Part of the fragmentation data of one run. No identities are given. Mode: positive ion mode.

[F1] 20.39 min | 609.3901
{"msms": [[200.9525, 4], [309.2796, 11], [607.3801, 5], [607.8813, 4], [609.3905, 100]]}

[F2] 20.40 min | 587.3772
{"msms": [[187.1344, 3], [309.2791, 7], [585.3652, 4], [585.8683, 4], [587.3766, 100]]}

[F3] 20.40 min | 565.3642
{"msms": [[90.9769, 23], [158.9647, 4], [226.9522, 59], [294.9389, 5], [309.2795, 6], [362.9270, 8], [565.3640, 100]]}

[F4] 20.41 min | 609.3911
{"msms": [[187.1337, 5], [200.9520, 5], [270.9783, 4], [309.2790, 6], [606.8864, 5], [607.3809, 4], [609.3898, 100]]}

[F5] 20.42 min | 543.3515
{"msms": [[309.2808, 6], [543.3503, 100]]}

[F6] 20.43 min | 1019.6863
{"msms": [[90.9767, 3], [226.9527, 5], [1017.6707, 25], [1019.6861, 100]]}

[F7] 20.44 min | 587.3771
{"msms": [[309.2796, 6], [585.8687, 4], [587.3768, 100]]}

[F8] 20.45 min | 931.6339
{"msms": [[90.9770, 3], [184.8895, 3], [226.9522, 5], [929.6182, 13], [931.6330, 100]]}

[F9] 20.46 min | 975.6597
{"msms": [[90.9775, 7], [158.9645, 4], [226.9517, 6], [362.9283, 5], [430.9151, 6], [973.6440, 20], [975.6597, 100]]}

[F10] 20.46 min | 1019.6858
{"msms": [[90.9772, 4], [226.9528, 6], [1017.6721, 33], [1019.6850, 100]]}

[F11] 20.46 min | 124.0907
{"msms": [[62.9290, 2], [82.0651, 2], [83.0606, 5], [122.0969, 16], [124.0874, 100]]}

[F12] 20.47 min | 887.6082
{"msms": [[226.9531, 6], [885.5927, 9], [887.6073, 100]]}

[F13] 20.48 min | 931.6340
{"msms": [[226.9536, 4], [929.6168, 25], [931.6324, 100]]}

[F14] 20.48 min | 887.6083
{"msms": [[90.9776, 3], [226.9525, 4], [885.5916, 10], [887.6083, 100]]}

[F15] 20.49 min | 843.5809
{"msms": [[90.9768, 5], [226.9522, 8], [841.5674, 5], [843.5811, 100]]}

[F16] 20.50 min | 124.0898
{"msms": [[64.9277, 1], [82.0659, 3], [83.0608, 6], [122.0970, 13], [124.0877, 100]]}

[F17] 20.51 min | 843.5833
{"msms": [[226.9530, 4], [841.5639, 7], [843.5798, 100]]}

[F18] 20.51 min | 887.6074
{"msms": [[226.9515, 5], [885.5907, 30], [887.6069, 100]]}

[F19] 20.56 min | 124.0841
{"msms": [[82.0658, 2], [83.0609, 6], [122.0971, 15], [124.0877, 100]]}

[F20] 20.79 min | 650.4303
{"msms": [[199.1344, 2], [226.9525, 3], [309.2800, 4], [615.3914, 3], [615.8933, 1], [647.9070, 2], [648.4148, 4], [648.9141, 2], [650.4310, 100]]}

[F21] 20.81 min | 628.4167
{"msms": [[309.2811, 3], [593.3762, 3], [593.8778, 2], [594.3800, 2], [626.3983, 3], [626.8980, 3], [628.4170, 100]]}

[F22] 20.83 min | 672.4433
{"msms": [[199.1336, 2], [239.1656, 2], [309.2801, 3], [347.2930, 39], [348.2962, 7], [637.4075, 2], [637.9041, 2], [670.4241, 2], [670.9254, 2], [672.4429, 100]]}

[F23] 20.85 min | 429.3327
{"msms": [[90.9772, 15], [158.9646, 26], [226.9524, 27], [413.3790, 11], [429.3322, 100]]}

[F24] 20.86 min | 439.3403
{"msms": [[437.3392, 21], [439.3405, 100]]}

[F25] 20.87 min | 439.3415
{"msms": [[437.3398, 20], [439.3409, 100]]}

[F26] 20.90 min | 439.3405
{"msms": [[437.3402, 25], [439.3410, 100]]}

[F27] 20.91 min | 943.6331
{"msms": [[90.9772, 3], [226.9513, 4], [941.6514, 5], [943.6336, 100]]}

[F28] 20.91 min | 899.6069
{"msms": [[899.6085, 100]]}

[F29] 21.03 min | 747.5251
{"msms": [[745.5082, 2], [747.5236, 100]]}

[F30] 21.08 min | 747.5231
{"msms": [[745.5026, 2], [747.5237, 100]]}

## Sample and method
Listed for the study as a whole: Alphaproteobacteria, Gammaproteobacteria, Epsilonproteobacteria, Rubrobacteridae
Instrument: maXis
Preparation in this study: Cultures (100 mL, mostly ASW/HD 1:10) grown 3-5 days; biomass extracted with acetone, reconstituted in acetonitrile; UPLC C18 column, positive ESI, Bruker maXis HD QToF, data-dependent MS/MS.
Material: bacterial cells
Method: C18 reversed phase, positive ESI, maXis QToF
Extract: acetone extract of biomass
Dataset: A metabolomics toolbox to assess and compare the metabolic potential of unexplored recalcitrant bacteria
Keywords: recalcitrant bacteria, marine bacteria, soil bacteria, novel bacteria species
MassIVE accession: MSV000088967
